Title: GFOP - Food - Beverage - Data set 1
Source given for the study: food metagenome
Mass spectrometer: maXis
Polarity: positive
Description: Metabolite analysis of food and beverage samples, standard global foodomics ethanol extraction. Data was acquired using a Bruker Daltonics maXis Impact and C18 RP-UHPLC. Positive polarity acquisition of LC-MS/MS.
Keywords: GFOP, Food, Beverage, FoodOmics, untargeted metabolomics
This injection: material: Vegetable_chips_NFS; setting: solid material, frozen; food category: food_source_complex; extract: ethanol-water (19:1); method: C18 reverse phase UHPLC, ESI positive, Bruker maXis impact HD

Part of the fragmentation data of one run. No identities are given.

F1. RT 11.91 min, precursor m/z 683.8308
mz	abundance
380.2462	0.641
409.2658	1.000
438.2870	0.785
438.7899	0.554
447.2934	0.779
467.3091	0.932
496.3295	0.849
525.3483	0.567
621.4164	0.749
679.4604	0.751

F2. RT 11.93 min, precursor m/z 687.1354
mz	abundance
389.2510	0.012
409.2659	0.015
438.2886	0.017
447.2932	0.016
467.3076	0.017
496.3297	0.015
505.3347	0.012
621.4181	0.012
679.4617	0.014
687.1356	1.000

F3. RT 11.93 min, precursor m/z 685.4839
mz	abundance
380.2466	0.637
389.2522	0.575
409.2678	0.799
438.2878	1.000
447.2928	0.697
467.3080	0.947
496.3282	0.658
505.3329	0.612
621.4208	0.596
679.4592	0.675

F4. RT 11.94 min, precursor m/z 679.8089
mz	abundance
351.2274	0.495
380.2451	0.700
389.2501	0.707
409.2669	0.986
438.2885	1.000
447.2940	0.796
467.3067	0.933
496.3264	0.797
505.3340	0.502
525.3503	0.584

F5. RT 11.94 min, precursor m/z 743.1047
mz	abundance
686.8005	0.821
687.1348	1.000
687.4701	0.609
687.8013	0.308
688.1380	0.091
688.4709	0.039

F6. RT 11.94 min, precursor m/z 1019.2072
mz	abundance
563.3728	0.019
621.4271	0.023
679.4680	0.017
737.5051	0.016
795.5426	0.025
853.5759	0.017
969.6670	0.014
1016.7350	0.018
1017.6877	0.022
1019.2068	1.000

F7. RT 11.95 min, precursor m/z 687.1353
mz	abundance
409.2669	0.015
438.2878	0.015
447.2928	0.014
467.3079	0.015
496.3296	0.016
525.3508	0.011
563.3786	0.011
621.4193	0.012
679.4628	0.015
687.1360	1.000

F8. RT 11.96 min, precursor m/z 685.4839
mz	abundance
380.2456	0.664
409.2667	0.744
438.2881	0.829
447.2936	0.789
467.3092	1.000
496.3296	0.850
505.3350	0.700
563.3773	0.641
621.4195	0.648
679.4597	0.781

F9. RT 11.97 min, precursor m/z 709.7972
mz	abundance
686.8014	0.856
687.1357	1.000
687.4711	0.691
687.8049	0.345
688.1385	0.131
688.4738	0.038

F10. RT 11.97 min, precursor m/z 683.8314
mz	abundance
380.2448	0.659
389.2521	0.640
409.2665	1.000
438.2874	0.954
447.2930	0.870
467.3086	0.886
496.3302	0.750
505.3348	0.630
621.4191	0.646
679.4596	0.851

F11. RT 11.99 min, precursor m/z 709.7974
mz	abundance
686.8015	0.833
687.1357	1.000
687.4685	0.686
687.8026	0.324
688.1356	0.130
688.4669	0.043
706.4810	0.035

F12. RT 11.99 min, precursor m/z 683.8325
mz	abundance
380.2460	0.643
389.2507	0.622
409.2674	1.000
438.2879	0.929
447.2924	0.810
467.3081	0.928
496.3295	0.707
525.3492	0.597
621.4186	0.641
679.4595	0.789

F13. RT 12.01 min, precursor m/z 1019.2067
mz	abundance
186.1236	0.014
505.3351	0.020
563.3751	0.016
621.4225	0.021
679.4634	0.026
737.4992	0.022
795.5389	0.016
853.5859	0.020
911.6286	0.018
1019.2077	1.000

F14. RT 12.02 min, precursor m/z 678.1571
mz	abundance
380.2453	0.580
389.2487	0.452
409.2672	0.874
438.2866	1.000
438.7899	0.393
447.2919	0.577
467.3100	0.899
467.8092	0.500
496.3289	0.669
525.3508	0.464

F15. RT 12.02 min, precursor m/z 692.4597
mz	abundance
447.2896	0.096
679.4562	0.078
687.8069	0.184
688.1486	0.167
688.4738	0.457
688.7584	0.091
688.8082	1.000
689.1421	0.403
689.4789	0.112
692.4563	0.630

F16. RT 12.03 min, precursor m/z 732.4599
mz	abundance
686.7271	0.027
686.8016	1.000
687.0482	0.028
687.1337	0.954
687.4723	0.776
687.8033	0.319
688.1374	0.081
688.4786	0.050
688.7988	0.028
730.4927	0.022

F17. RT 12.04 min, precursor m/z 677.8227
mz	abundance
380.2467	0.767
389.2512	0.495
409.2666	0.877
438.2881	1.000
447.2931	0.413
467.3106	0.874
467.8120	0.427
496.3296	0.698
496.8323	0.401
525.3489	0.414

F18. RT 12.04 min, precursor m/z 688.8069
mz	abundance
686.8010	0.874
687.1358	1.000

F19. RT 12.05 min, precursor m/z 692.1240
mz	abundance
621.4196	0.038
679.4455	0.040
687.1346	0.032
687.4625	0.039
687.8000	0.104
688.1409	0.334
688.4710	1.000
688.8077	0.544
689.1459	0.122
692.1265	0.117

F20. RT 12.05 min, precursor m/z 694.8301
mz	abundance
226.9531	0.083
249.0641	0.080
447.2972	0.093
505.3400	0.081
563.3721	0.083
679.4771	0.080
692.1243	0.778
692.4634	1.000
692.7917	0.717
693.1210	0.281

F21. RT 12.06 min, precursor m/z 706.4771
mz	abundance
686.8007	0.898
687.1359	1.000
687.4693	0.578
687.8043	0.200
688.1399	0.071
688.4729	0.024
706.4829	0.355

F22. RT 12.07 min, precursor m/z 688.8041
mz	abundance
686.8008	0.877
687.1354	1.000

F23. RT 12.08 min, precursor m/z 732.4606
mz	abundance
686.8005	0.939
687.1362	1.000
687.4686	0.662
687.8016	0.263
688.1418	0.081
706.1461	0.134
706.4814	0.147
706.8085	0.087
707.1477	0.060
730.8199	0.062

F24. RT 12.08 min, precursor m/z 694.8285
mz	abundance
380.2453	0.184
409.2666	0.221
447.2935	0.170
563.3728	0.184
679.4642	0.151
692.1268	0.445
692.4037	0.156
692.4607	0.755
692.7948	1.000
693.1244	0.308

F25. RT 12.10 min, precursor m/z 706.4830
mz	abundance
380.2462	0.030
409.2679	0.026
467.3078	0.031
496.3294	0.027
686.8009	0.829
687.1349	0.790
687.4709	0.427
687.8052	0.149
688.1360	0.059
706.4834	1.000

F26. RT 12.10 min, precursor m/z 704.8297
mz	abundance
409.2686	0.077
438.2883	0.063
447.2920	0.072
467.3091	0.079
496.3324	0.067
505.3340	0.059
686.8021	0.953
687.1364	1.000
687.4725	0.540
687.8085	0.149

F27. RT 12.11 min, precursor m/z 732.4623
mz	abundance
686.8010	0.882
687.1359	1.000
687.4688	0.602
687.8063	0.236
688.1436	0.189
706.1480	0.129
706.4845	0.287
706.8207	0.172
707.1588	0.122
707.4874	0.076

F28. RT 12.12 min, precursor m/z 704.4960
mz	abundance
186.1247	0.101
409.2675	0.089
447.2969	0.103
467.3082	0.186
496.3311	0.139
621.4226	0.093
686.8012	1.000
687.1368	0.954
687.4709	0.499
687.8079	0.168

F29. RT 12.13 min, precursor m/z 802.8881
mz	abundance
438.2872	0.056
525.3483	0.046
554.3647	0.044
583.3867	0.045
686.8080	0.079
687.1373	0.171
687.4719	0.089
687.8074	0.045
706.4885	0.051
802.8827	1.000

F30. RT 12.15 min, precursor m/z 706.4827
mz	abundance
409.2665	0.021
438.2912	0.024
467.3091	0.031
496.3309	0.026
679.4605	0.025
686.8004	0.138
687.1365	0.123
687.4681	0.069
687.8005	0.031
706.4833	1.000

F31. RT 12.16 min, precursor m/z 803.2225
mz	abundance
380.2468	0.038
467.3099	0.045
496.3277	0.033
525.3535	0.051
686.7993	0.042
687.1294	0.066
687.8088	0.034
706.4872	0.041
706.8115	0.046
803.2198	1.000

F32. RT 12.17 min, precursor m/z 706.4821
mz	abundance
380.2445	0.018
409.2688	0.020
438.2880	0.025
447.2917	0.023
467.3069	0.026
496.3274	0.021
686.8000	0.047
687.1380	0.036
687.4685	0.025
706.4822	1.000

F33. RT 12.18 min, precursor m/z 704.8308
mz	abundance
380.2456	0.588
409.2674	0.798
438.2868	1.000
447.2906	0.491
467.3086	0.821
496.3319	0.594
621.4164	0.557
679.4592	0.681
686.7980	0.988
687.1364	0.844

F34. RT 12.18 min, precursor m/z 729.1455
mz	abundance
685.4445	0.038
686.8036	0.195
687.1384	0.117
687.4753	0.068
706.1490	0.838
706.4818	1.000
706.8185	0.731
707.1490	0.335
707.4796	0.124
707.8119	0.042

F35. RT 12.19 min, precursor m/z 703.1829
mz	abundance
380.2432	0.693
389.2512	0.656
409.2670	1.000
438.2874	0.878
438.7878	0.587
447.2929	0.815
467.3067	0.952
467.8121	0.573
496.3286	0.729
679.4612	0.841

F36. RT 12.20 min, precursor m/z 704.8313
mz	abundance
380.2456	0.646
409.2674	0.962
438.2880	1.000
447.2924	0.896
467.3114	0.904
496.3293	0.789
505.3345	0.808
563.3730	0.687
621.4174	0.647
679.4606	0.859

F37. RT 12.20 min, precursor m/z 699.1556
mz	abundance
380.2469	0.609
389.2507	0.438
409.2674	1.000
409.7693	0.504
438.2892	0.920
447.2944	0.718
467.3075	0.577
496.3307	0.642
525.3511	0.656
679.4646	0.427

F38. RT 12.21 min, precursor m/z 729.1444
mz	abundance
686.8062	0.039
687.1430	0.024
705.7957	0.020
706.1489	0.804
706.4836	1.000
706.8184	0.686
707.1509	0.272
707.4856	0.094
707.8335	0.021

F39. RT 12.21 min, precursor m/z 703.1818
mz	abundance
380.2458	0.579
409.2687	0.892
438.2888	0.954
438.7891	0.646
447.2935	0.849
467.3091	1.000
496.3307	0.815
505.3362	0.565
525.3496	0.568
679.4609	0.619

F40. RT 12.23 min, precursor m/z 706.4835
mz	abundance
380.2464	0.014
389.2528	0.013
409.2664	0.018
438.2889	0.020
447.2949	0.014
467.3093	0.020
496.3318	0.016
621.4190	0.012
679.4626	0.014
706.4837	1.000

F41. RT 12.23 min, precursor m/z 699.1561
mz	abundance
351.2238	0.363
380.2474	0.756
389.2511	0.740
409.2659	0.856
438.2893	0.978
438.7895	0.426
447.2939	0.586
467.3093	1.000
496.3323	0.787
525.3488	0.526

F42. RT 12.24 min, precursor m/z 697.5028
mz	abundance
380.2455	0.535
389.2491	0.433
409.2671	0.789
438.2871	1.000
438.7876	0.431
447.2936	0.505
467.3097	0.866
467.8107	0.400
496.3302	0.682
525.3520	0.421

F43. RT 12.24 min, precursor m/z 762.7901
mz	abundance
135.0036	0.022
705.7639	0.020
706.1500	1.000
706.4836	0.998
706.8164	0.646
707.1512	0.326
707.4888	0.138
707.8273	0.029

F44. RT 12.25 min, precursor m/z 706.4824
mz	abundance
380.2470	0.012
409.2672	0.019
438.2900	0.023
447.2924	0.013
467.3080	0.018
496.3296	0.018
525.3515	0.014
563.3773	0.011
679.4611	0.014
706.4830	1.000

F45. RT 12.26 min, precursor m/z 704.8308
mz	abundance
380.2447	0.625
389.2501	0.538
409.2673	0.736
438.2873	1.000
447.2904	0.650
467.3085	0.819
496.3294	0.701
525.3506	0.514
621.4175	0.518
679.4600	0.591

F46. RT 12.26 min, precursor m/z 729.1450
mz	abundance
706.1487	0.869
706.4828	1.000
706.8168	0.632
707.1513	0.352
707.4844	0.113
707.8245	0.041

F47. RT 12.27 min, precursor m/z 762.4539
mz	abundance
706.1487	0.815
706.4821	1.000
706.8154	0.670
707.1501	0.236
707.4854	0.072
707.8231	0.045

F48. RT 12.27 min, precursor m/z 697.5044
mz	abundance
380.2469	0.672
409.2664	0.911
438.2884	1.000
438.7883	0.450
447.2941	0.623
467.3107	0.810
467.8099	0.509
496.3295	0.801
525.3497	0.455
554.3715	0.410

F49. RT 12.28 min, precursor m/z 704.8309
mz	abundance
380.2455	0.633
389.2513	0.600
409.2673	0.968
438.2879	1.000
447.2919	0.756
467.3079	0.978
496.3298	0.845
525.3514	0.616
621.4193	0.788
679.4619	0.902

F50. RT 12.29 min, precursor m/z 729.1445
mz	abundance
706.1482	0.935
706.4833	1.000
706.8178	0.693
707.1520	0.354
707.4868	0.117
707.8237	0.039
725.8315	0.021

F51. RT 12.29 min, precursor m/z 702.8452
mz	abundance
380.2464	0.555
409.2664	0.853
438.2885	1.000
447.2935	0.715
467.3086	0.910
467.8103	0.551
496.3311	0.788
496.8304	0.548
525.3495	0.617
679.4604	0.591

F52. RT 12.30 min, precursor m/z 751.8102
mz	abundance
706.1475	0.779
706.4827	1.000
706.5901	0.022
706.8177	0.591
707.1539	0.295
707.4809	0.141
707.8270	0.050

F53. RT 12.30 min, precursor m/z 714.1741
mz	abundance
175.1344	0.079
371.2441	0.108
563.3802	0.074
711.4752	0.655
711.8045	1.000
712.1439	0.709
712.4615	0.208

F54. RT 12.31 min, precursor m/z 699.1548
mz	abundance
380.2459	0.705
389.2516	0.498
409.2650	1.000
438.2881	0.905
447.2947	0.696
467.3091	0.974
467.8097	0.428
496.3295	0.749
505.3344	0.483
525.3508	0.632

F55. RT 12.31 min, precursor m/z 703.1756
mz	abundance
380.2473	0.663
409.2676	0.919
438.2888	0.900
447.2922	0.854
467.3090	1.000
496.3311	0.850
505.3355	0.582
525.3512	0.675
621.4178	0.646
679.4601	0.683

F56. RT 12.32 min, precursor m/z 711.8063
mz	abundance
505.3361	0.082
687.1384	0.177
687.4713	0.108
707.1470	0.160
707.4853	0.182
707.8163	0.295
708.1525	1.000
708.4905	0.513
708.8184	0.083
711.8021	0.522

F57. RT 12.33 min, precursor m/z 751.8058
mz	abundance
706.1496	1.000
706.4844	0.982
706.7285	0.022
706.8180	0.716
706.9588	0.021
707.1495	0.389
707.4825	0.144
707.8167	0.035
749.4968	0.023
750.1774	0.025

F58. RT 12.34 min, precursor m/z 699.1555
mz	abundance
380.2472	0.528
389.2519	0.548
409.2677	1.000
409.7690	0.406
438.2881	0.876
447.2940	0.653
467.3090	0.812
496.3310	0.855
505.3365	0.451
525.3525	0.558

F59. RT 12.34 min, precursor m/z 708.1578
mz	abundance
706.1490	0.839
706.4835	1.000

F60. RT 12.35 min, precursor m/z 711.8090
mz	abundance
447.2915	0.094
686.8051	0.090
706.8134	0.122
707.1505	0.090
707.4914	0.152
707.8195	0.355
708.1565	1.000
708.4882	0.474
708.8230	0.108
711.8109	0.755

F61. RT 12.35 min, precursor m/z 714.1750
mz	abundance
135.0001	0.089
389.2516	0.158
505.3401	0.134
621.4171	0.107
679.4585	0.104
711.4701	0.699
711.8083	1.000
712.1431	0.702
712.4081	0.102
712.4775	0.473

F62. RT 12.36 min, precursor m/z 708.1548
mz	abundance
706.1489	0.826
706.4833	1.000

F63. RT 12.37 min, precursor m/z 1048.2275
mz	abundance
447.2952	0.016
679.4671	0.017
706.1495	0.027
706.4738	0.029
737.5035	0.020
795.5530	0.023
853.5916	0.025
912.6260	0.016
1045.7416	0.015
1048.2297	1.000

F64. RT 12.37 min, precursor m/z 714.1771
mz	abundance
108.0868	0.072
117.0895	0.088
158.9635	0.085
233.1700	0.077
438.2917	0.070
505.3265	0.094
711.4729	0.516
711.8069	1.000
712.1431	0.781
712.4702	0.300

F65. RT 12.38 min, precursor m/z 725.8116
mz	abundance
706.1492	1.000
706.4824	0.991
706.8184	0.520
707.1536	0.272
707.4896	0.088
707.8204	0.024

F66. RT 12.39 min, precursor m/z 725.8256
mz	abundance
706.1487	0.947
706.4833	1.000
706.8175	0.517
707.1508	0.226
707.4861	0.082
707.8194	0.026
725.8294	0.297

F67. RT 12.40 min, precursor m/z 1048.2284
mz	abundance
563.3788	0.024
679.4618	0.020
680.4722	0.016
706.1500	0.031
706.4843	0.025
737.5085	0.017
738.5072	0.014
795.5507	0.014
1046.2693	0.022
1048.2292	1.000

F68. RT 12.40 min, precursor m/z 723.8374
mz	abundance
186.1230	0.028
496.3299	0.022
525.3538	0.022
554.3734	0.028
563.3779	0.024
706.1481	1.000
706.4832	0.958
706.8199	0.514
707.1503	0.163
707.4880	0.039

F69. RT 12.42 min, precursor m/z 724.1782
mz	abundance
186.1242	0.036
409.2656	0.030
438.2880	0.028
447.2943	0.027
496.3429	0.027
706.1500	0.907
706.4828	1.000
706.8163	0.508
707.1520	0.206
707.4882	0.036

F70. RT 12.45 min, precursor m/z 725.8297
mz	abundance
409.2668	0.022
438.2921	0.033
467.3102	0.033
679.4641	0.028
706.1494	0.784
706.4822	0.782
706.8184	0.402
707.1530	0.180
707.4879	0.062
725.8307	1.000

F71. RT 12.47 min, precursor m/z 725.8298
mz	abundance
409.2652	0.023
438.2852	0.032
467.3124	0.021
525.3503	0.024
706.1477	0.274
706.4819	0.309
706.8171	0.191
707.1529	0.082
707.4909	0.031
725.8299	1.000

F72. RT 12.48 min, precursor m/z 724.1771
mz	abundance
380.2434	0.106
389.2527	0.085
409.2698	0.160
438.2891	0.157
467.3105	0.150
563.3771	0.091
706.1481	0.971
706.4822	1.000
706.8168	0.520
707.1486	0.205

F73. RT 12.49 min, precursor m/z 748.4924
mz	abundance
706.1505	0.613
706.4802	0.515
706.8144	0.417
707.1501	0.203
725.4961	0.826
725.8284	1.000
726.1647	0.511
726.4996	0.361
726.8364	0.152
727.1567	0.070

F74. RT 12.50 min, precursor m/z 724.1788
mz	abundance
380.2480	0.236
409.2665	0.213
438.2907	0.232
467.3070	0.242
496.3296	0.349
554.3678	0.200
706.1476	0.912
706.4831	1.000
706.8168	0.375
707.1534	0.191

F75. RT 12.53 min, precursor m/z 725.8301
mz	abundance
409.2662	0.029
438.2872	0.027
447.2937	0.021
467.3070	0.027
496.3293	0.023
525.3483	0.020
706.1462	0.043
706.4818	0.049
706.8192	0.023
725.8302	1.000

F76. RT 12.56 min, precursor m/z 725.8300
mz	abundance
409.2673	0.020
438.2875	0.022
447.2914	0.014
467.3093	0.026
496.3308	0.026
525.3510	0.015
554.3693	0.015
706.1434	0.016
706.4814	0.015
725.8297	1.000

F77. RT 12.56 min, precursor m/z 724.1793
mz	abundance
380.2482	0.662
409.2670	0.996
438.2882	1.000
447.2932	0.756
467.3080	0.987
496.3273	0.861
525.3502	0.679
563.3752	0.604
621.4194	0.665
679.4578	0.640

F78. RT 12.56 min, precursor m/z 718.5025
mz	abundance
351.2251	0.418
380.2461	0.469
409.2673	1.000
438.2896	0.662
447.2925	0.456
467.3089	0.842
467.8097	0.386
496.3312	0.512
525.3500	0.603
554.3715	0.415

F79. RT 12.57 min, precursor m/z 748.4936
mz	abundance
706.1513	0.031
706.4893	0.021
706.8224	0.033
725.4952	0.883
725.8297	1.000
726.1647	0.688
726.4998	0.364
726.8359	0.140
727.1642	0.037

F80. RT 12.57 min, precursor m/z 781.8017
mz	abundance
135.0051	0.042
706.1540	0.026
706.4738	0.037
706.8254	0.027
725.4926	0.764
725.8290	1.000
726.1627	0.662
726.4949	0.375
726.8346	0.106
727.1701	0.037

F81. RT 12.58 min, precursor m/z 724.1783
mz	abundance
380.2466	0.629
409.2668	1.000
438.2879	0.961
447.2932	0.738
467.3080	0.872
467.8080	0.597
496.3283	0.841
505.3354	0.570
525.3515	0.769
679.4611	0.591

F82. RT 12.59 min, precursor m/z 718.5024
mz	abundance
117.0916	0.394
380.2467	0.583
389.2495	0.483
409.2674	0.755
438.2888	1.000
447.2921	0.628
467.3074	0.686
467.8112	0.467
496.3273	0.708
525.3517	0.421

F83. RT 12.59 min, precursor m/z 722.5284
mz	abundance
380.2449	0.537
389.2511	0.507
409.2674	0.864
438.2873	0.941
447.2912	0.612
467.3062	1.000
467.8114	0.583
496.3302	0.776
525.3478	0.521
679.4608	0.496

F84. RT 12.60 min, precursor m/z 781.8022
mz	abundance
725.4966	0.861
725.7031	0.025
725.8277	1.000
725.9546	0.022
726.1661	0.667
726.4988	0.340
726.8327	0.116
727.1678	0.065
727.4995	0.023

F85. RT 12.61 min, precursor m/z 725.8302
mz	abundance
380.2460	0.011
409.2679	0.016
438.2872	0.021
447.2926	0.015
467.3090	0.020
496.3289	0.017
525.3511	0.016
621.4193	0.011
679.4603	0.012
725.8301	1.000

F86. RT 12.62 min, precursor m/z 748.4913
mz	abundance
725.4958	0.899
725.8300	1.000
726.1642	0.817
726.4983	0.366
726.8324	0.148
727.1676	0.062
744.8474	0.024

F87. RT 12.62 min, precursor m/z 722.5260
mz	abundance
380.2456	0.602
409.2665	0.639
438.2882	1.000
438.7888	0.543
467.3081	0.969
467.8118	0.569
496.3295	0.800
505.3349	0.521
525.3499	0.656
679.4597	0.581

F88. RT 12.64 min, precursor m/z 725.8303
mz	abundance
380.2456	0.011
409.2669	0.015
438.2877	0.021
447.2934	0.012
467.3096	0.017
496.3289	0.016
525.3511	0.014
621.4192	0.011
679.4616	0.012
725.8306	1.000

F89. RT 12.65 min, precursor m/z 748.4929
mz	abundance
725.4950	0.900
725.8302	1.000
726.1644	0.730
726.4979	0.386
726.8318	0.159
727.1703	0.046
744.8356	0.026
745.1700	0.034

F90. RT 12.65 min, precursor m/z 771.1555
mz	abundance
725.4969	0.938
725.8314	1.000
726.1661	0.678
726.5000	0.307
726.8333	0.131
727.1580	0.040
769.5382	0.023

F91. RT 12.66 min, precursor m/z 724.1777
mz	abundance
380.2456	0.578
409.2674	0.793
438.2883	0.972
447.2941	0.651
467.3082	1.000
496.3294	0.854
525.3493	0.663
554.3696	0.493
621.4180	0.511
679.4603	0.609

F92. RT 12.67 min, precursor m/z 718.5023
mz	abundance
380.2459	0.510
389.2515	0.483
409.2672	0.862
438.2859	1.000
447.2930	0.537
467.3076	0.903
496.3304	0.699
505.3346	0.438
525.3494	0.543
554.3710	0.457

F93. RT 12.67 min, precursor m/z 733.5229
mz	abundance
117.0904	0.090
158.9594	0.086
505.3233	0.105
563.3786	0.120
679.4601	0.091
730.8170	0.885
731.1522	1.000
731.4868	0.725
731.8294	0.431

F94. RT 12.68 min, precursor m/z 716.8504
mz	abundance
380.2458	0.695
389.2495	0.420
409.2664	0.802
438.2861	1.000
438.7900	0.470
447.2922	0.494
467.3091	0.773
496.3290	0.770
496.8318	0.434
525.3492	0.559

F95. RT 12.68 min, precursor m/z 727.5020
mz	abundance
725.4951	0.799
725.8299	1.000

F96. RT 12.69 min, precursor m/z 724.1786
mz	abundance
380.2459	0.665
409.2679	0.901
438.2884	0.995
447.2914	0.595
467.3075	1.000
496.3293	0.899
496.8319	0.634
525.3507	0.784
554.3707	0.622
679.4611	0.691

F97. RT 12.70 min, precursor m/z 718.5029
mz	abundance
380.2467	0.734
389.2518	0.482
409.2656	0.923
438.2876	1.000
447.2932	0.639
467.3092	0.942
467.8098	0.447
496.3293	0.869
525.3488	0.758
554.3701	0.491

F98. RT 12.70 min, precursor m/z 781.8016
mz	abundance
725.4942	0.897
725.8289	1.000
726.1638	0.816
726.5018	0.395
726.8334	0.118
727.1608	0.037
727.5029	0.025

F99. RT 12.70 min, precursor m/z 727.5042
mz	abundance
725.4951	0.814
725.8298	1.000

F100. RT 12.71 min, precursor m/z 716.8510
mz	abundance
380.2451	0.659
409.2672	1.000
438.2867	0.869
447.2933	0.584
467.3084	0.964
467.8115	0.431
496.3297	0.817
496.8330	0.483
525.3499	0.633
554.3712	0.538

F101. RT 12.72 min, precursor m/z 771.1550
mz	abundance
725.4970	0.807
725.8298	1.000
726.1674	0.625
726.3304	0.021
726.4969	0.300
726.8386	0.141
727.1654	0.071
744.8369	0.030

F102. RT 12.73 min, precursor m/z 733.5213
mz	abundance
108.0868	0.084
134.9995	0.086
389.2530	0.075
409.2596	0.090
438.2822	0.080
496.3340	0.075
730.8188	0.676
731.1541	1.000
731.4841	0.793
731.8245	0.355

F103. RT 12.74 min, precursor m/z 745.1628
mz	abundance
725.4942	1.000
725.8300	0.998
726.1632	0.640
726.4972	0.282
726.8340	0.086
727.1675	0.032

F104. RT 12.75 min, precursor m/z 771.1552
mz	abundance
725.4934	0.916
725.8299	1.000
726.1646	0.613
726.4994	0.294
726.8356	0.133
727.1671	0.042
744.8348	0.021
745.1791	0.059
745.5196	0.032

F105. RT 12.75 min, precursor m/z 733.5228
mz	abundance
186.1241	0.105
389.2482	0.113
447.2896	0.196
505.3403	0.116
525.3495	0.116
730.8239	1.000
731.1552	1.000
731.4928	0.783
731.8168	0.326

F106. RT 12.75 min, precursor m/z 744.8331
mz	abundance
725.4946	0.870
725.8298	1.000
726.1655	0.648
726.5009	0.295
726.8348	0.096
727.1663	0.030
744.8412	0.209

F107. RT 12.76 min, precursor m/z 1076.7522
mz	abundance
175.1359	0.035
206.1392	0.034
725.4935	0.076
725.8285	0.104
726.4998	0.036
737.4987	0.048
795.5500	0.035
853.5715	0.037
911.6039	0.034
1076.7506	1.000

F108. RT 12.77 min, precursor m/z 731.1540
mz	abundance
226.9531	0.064
380.2480	0.079
706.1453	0.061
726.1640	0.061
726.8251	0.094
727.1661	0.411
727.5031	1.000
727.8333	0.257
728.1714	0.107
731.1574	0.402

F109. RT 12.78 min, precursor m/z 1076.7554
mz	abundance
117.0906	0.029
679.4573	0.038
725.4993	0.056
725.8309	0.071
726.1542	0.051
726.4956	0.029
912.6545	0.029
1074.2769	0.030
1076.7468	1.000

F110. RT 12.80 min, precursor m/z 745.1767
mz	abundance
467.3125	0.024
496.3253	0.025
725.4965	0.911
725.8316	1.000
726.1648	0.616
726.5012	0.283
726.8347	0.080
727.1660	0.033
737.5081	0.021
745.1766	0.694

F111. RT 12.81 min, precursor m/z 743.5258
mz	abundance
438.2890	0.040
467.3109	0.039
496.8286	0.032
525.3567	0.030
679.4589	0.047
725.4948	1.000
725.8298	0.853
726.1647	0.533
726.4999	0.211
726.8300	0.034

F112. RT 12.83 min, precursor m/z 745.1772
mz	abundance
409.2664	0.032
438.2868	0.048
467.3095	0.034
496.3275	0.029
725.4952	0.667
725.8304	0.711
726.1632	0.362
726.5003	0.204
726.8335	0.065
745.1777	1.000

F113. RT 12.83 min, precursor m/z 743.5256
mz	abundance
409.2690	0.072
438.2888	0.047
467.3126	0.069
496.3334	0.048
525.3529	0.059
725.4973	1.000
725.8297	0.977
726.1655	0.421
726.4979	0.183
737.5007	0.047

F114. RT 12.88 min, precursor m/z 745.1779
mz	abundance
380.2469	0.019
438.2863	0.021
447.2914	0.019
467.3087	0.026
496.3272	0.028
725.4953	0.115
725.8299	0.133
726.1641	0.076
726.4973	0.037
745.1786	1.000

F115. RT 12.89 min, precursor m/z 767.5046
mz	abundance
725.4989	0.295
725.8340	0.446
726.1688	0.221
726.4999	0.119
726.8454	0.047
744.8440	0.821
745.1773	1.000
745.5128	0.911
745.8474	0.326
746.1829	0.238

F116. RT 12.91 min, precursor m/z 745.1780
mz	abundance
409.2685	0.029
438.2894	0.021
467.3093	0.024
496.3296	0.024
554.3731	0.018
725.4974	0.060
725.8331	0.055
726.1646	0.034
726.4937	0.022
745.1777	1.000

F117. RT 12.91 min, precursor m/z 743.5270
mz	abundance
409.2688	0.670
438.2888	0.637
447.2948	0.363
467.3097	0.600
496.3329	0.483
525.3510	0.427
725.4967	0.940
725.8317	1.000
726.1641	0.590
737.5017	0.394

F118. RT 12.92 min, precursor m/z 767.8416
mz	abundance
725.4951	0.128
725.8260	0.159
726.1646	0.087
726.5031	0.062
744.8427	0.839
745.1785	1.000
745.5137	0.649
745.8456	0.292
746.1773	0.117
746.5100	0.041
